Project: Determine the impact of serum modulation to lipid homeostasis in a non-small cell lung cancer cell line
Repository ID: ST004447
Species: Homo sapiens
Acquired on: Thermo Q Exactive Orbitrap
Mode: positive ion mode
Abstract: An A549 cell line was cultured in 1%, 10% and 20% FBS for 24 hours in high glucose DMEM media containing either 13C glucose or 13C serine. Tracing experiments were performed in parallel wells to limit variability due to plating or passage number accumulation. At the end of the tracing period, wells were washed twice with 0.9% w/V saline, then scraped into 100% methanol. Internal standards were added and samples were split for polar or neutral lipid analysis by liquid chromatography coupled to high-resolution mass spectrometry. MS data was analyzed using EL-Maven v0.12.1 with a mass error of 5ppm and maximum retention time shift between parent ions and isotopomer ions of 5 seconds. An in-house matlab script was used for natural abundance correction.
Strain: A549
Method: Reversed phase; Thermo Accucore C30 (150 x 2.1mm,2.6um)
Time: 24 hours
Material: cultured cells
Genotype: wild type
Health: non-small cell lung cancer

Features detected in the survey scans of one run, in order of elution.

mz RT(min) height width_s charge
846.637 19.77 2.2e5 14 1
618.546 19.78 3.5e5 8 1
828.648 19.78 3.3e5 12 1
361.274 19.78 2.8e5 6 -
694.707 19.78 2.4e5 9 1
549.536 19.79 5.0e5 22 -
644.562 19.79 2.2e5 9 1
834.669 19.79 1.2e5 9 -
818.683 19.79 1.1e5 9 -
563.516 19.79 1.1e5 20 -
809.654 19.79 1.1e5 12 -
798.602 19.80 2.4e5 6 1
475.462 19.80 1.8e5 27 -
835.669 19.80 1.5e5 13 -
873.687 19.80 1.3e5 18 -
506.530 19.81 5.7e5 5 1
480.514 19.81 4.2e5 6 1
806.646 19.81 2.5e5 13 -
765.612 19.81 1.6e5 6 -
254.161 19.81 1.3e5 26 -
868.669 19.81 1.1e5 16 -
802.633 19.82 6.8e5 12 1
756.591 19.82 3.0e5 19 -
807.649 19.82 2.5e5 15 1
831.658 19.82 1.9e5 13 1
825.684 19.82 1.8e5 8 -
819.688 19.82 1.5e5 12 -
493.460 19.82 1.1e5 16 -
780.213 19.82 1.1e5 20 -
769.615 19.83 1.5e5 10 -
892.679 19.83 1.4e5 6 -
821.694 19.83 1.3e5 12 -
552.275 19.83 1.1e5 13 -
805.643 19.84 4.1e5 15 -
738.602 19.84 2.0e5 6 -
550.539 19.84 1.8e5 20 -
535.502 19.84 1.4e5 30 -
467.428 19.84 1.2e5 22 -
356.069 19.84 1.2e5 29 -
287.080 19.84 1.1e5 26 -
743.619 19.85 6.8e5 7 1
749.639 19.85 4.9e5 5 1
664.696 19.85 4.0e5 7 1
741.611 19.85 3.8e5 7 -
755.565 19.85 3.4e5 6 1
773.653 19.85 3.3e5 9 1
832.695 19.85 3.1e5 6 -
806.605 19.85 1.5e5 7 -
830.654 19.85 1.3e5 11 -
897.696 19.85 1.2e5 7 -
704.559 19.85 1.1e5 5 -
798.637 19.86 7.8e5 21 -
745.625 19.86 7.5e5 7 1
794.604 19.86 6.0e5 17 1
742.617 19.86 5.1e5 9 -
740.608 19.86 3.0e5 6 -
774.539 19.86 2.9e5 6 1
826.675 19.86 2.9e5 6 -
739.605 19.86 2.3e5 7 -
801.647 19.86 1.8e5 5 -
519.489 19.86 1.4e5 30 -
766.604 19.86 1.1e5 5 -
768.616 19.86 1.1e5 15 -
1278.331 19.87 1.4e5 6 1
223.096 19.87 1.2e5 28 -
758.646 19.88 4.2e5 12 -
754.633 19.88 2.1e5 10 -
784.666 19.89 5.6e5 23 -
676.532 19.89 4.6e5 5 1
781.652 19.89 2.4e5 8 -
332.119 19.89 1.2e5 27 -
620.566 19.90 4.7e5 5 1
791.687 19.90 2.2e5 6 -
642.596 19.90 1.5e5 2 -
573.576 19.90 1.4e5 4 -
368.320 19.91 4.6e5 5 -
332.320 19.91 4.5e5 5 -
614.573 19.91 3.7e5 7 -
616.580 19.91 3.1e5 4 -
654.597 19.91 3.0e5 6 -
1280.331 19.91 2.1e5 14 1
683.635 19.91 1.8e5 4 -
599.584 19.92 9.8e5 6 1
597.577 19.92 6.8e5 5 1
578.593 19.92 5.2e5 5 1
576.587 19.92 4.8e5 6 1
580.600 19.92 4.8e5 5 1
619.651 19.92 4.7e5 6 -
786.669 19.92 4.7e5 10 -
574.580 19.92 4.2e5 5 1
566.555 19.92 2.8e5 5 1
564.548 19.92 2.5e5 5 -
570.565 19.92 2.3e5 6 -
602.533 19.92 1.6e5 5 -
1244.142 19.92 1.4e5 5 -
562.541 19.92 1.4e5 5 -
341.296 19.92 1.2e5 3 -
621.586 19.92 1.1e6 6 -
605.604 19.92 1.1e6 5 1
594.576 19.92 8.4e5 6 1
